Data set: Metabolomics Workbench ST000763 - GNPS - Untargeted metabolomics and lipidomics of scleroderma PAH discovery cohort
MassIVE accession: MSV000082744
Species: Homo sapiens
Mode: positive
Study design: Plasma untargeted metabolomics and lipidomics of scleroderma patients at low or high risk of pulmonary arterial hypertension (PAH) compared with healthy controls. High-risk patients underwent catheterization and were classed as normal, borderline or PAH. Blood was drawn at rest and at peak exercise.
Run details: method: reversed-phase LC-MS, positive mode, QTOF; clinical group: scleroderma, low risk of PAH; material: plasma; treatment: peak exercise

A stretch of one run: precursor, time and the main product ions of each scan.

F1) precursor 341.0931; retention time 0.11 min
[
341.0913/100.00%
296.9540/19.75%
247.0520/9.01%
236.9413/7.06%
229.0355/8.24%
214.9529/7.14%
167.0872/11.11%
165.0719/7.73%
158.9160/8.67%
152.0654/7.07%
]

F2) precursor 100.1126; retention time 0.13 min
[
100.1088/70.02%
83.0833/78.12%
55.0550/100.00%
53.0397/4.00%
]

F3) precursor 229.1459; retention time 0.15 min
[
187.1414/100.00%
170.0853/28.26%
168.8790/41.05%
154.9819/31.47%
146.9165/30.64%
128.0701/32.69%
127.9538/66.38%
127.0852/48.85%
100.1154/43.37%
59.0626/24.98%
]

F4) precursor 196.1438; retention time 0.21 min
[
179.0846/4.84%
154.9702/100.00%
154.0906/20.10%
154.0496/2.93%
113.9457/92.97%
112.0460/14.65%
73.0274/2.42%
71.9384/8.00%
69.9595/11.57%
54.9381/4.54%
]

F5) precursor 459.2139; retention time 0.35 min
[
431.1889/44.61%
235.0882/2.64%
225.1130/5.58%
225.0921/13.00%
207.0823/100.00%
206.0740/2.97%
193.0563/2.98%
191.0635/3.28%
190.0568/5.25%
180.0721/5.12%
]

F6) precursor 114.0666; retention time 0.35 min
[
96.0796/35.23%
86.0725/100.00%
79.0573/42.60%
55.0520/35.54%
]

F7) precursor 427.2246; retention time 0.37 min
[
427.2224/8.45%
344.9850/67.77%
284.9726/28.83%
262.9795/44.29%
262.9252/100.00%
202.9692/11.81%
180.9673/7.71%
120.9663/9.96%
104.9933/8.61%
98.9199/28.47%
]

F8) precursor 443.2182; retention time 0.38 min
[
443.2238/43.04%
415.2044/7.33%
360.9577/100.00%
344.9835/14.72%
300.9500/7.54%
278.9550/36.25%
278.8991/65.72%
262.9786/7.93%
136.9381/7.90%
114.8918/40.21%
]

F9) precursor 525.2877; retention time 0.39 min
[
525.2925/49.93%
442.9006/17.44%
427.0392/12.84%
360.9579/100.00%
344.9771/23.65%
278.9537/30.35%
278.9022/18.29%
262.9777/21.51%
262.9222/16.80%
136.9414/16.83%
]

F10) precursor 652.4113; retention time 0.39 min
[
635.3892/46.66%
570.8542/26.54%
554.8575/78.50%
472.8615/56.35%
456.8818/55.39%
300.9352/25.68%
292.8753/100.00%
234.9248/22.70%
218.9401/21.52%
136.9401/62.49%
]

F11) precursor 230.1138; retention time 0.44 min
[
230.1148/100.00%
213.1548/18.93%
213.1426/14.60%
213.1292/51.09%
195.1356/72.69%
151.0984/24.81%
137.0962/18.21%
136.0757/60.08%
121.0978/27.11%
119.0858/16.98%
]

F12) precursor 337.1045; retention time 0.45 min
[
337.1060/100.00%
319.2515/4.29%
254.9926/5.76%
238.1180/31.35%
216.9467/2.36%
156.1382/12.01%
101.1173/2.42%
96.9210/2.37%
84.0802/3.67%
59.0664/3.69%
]
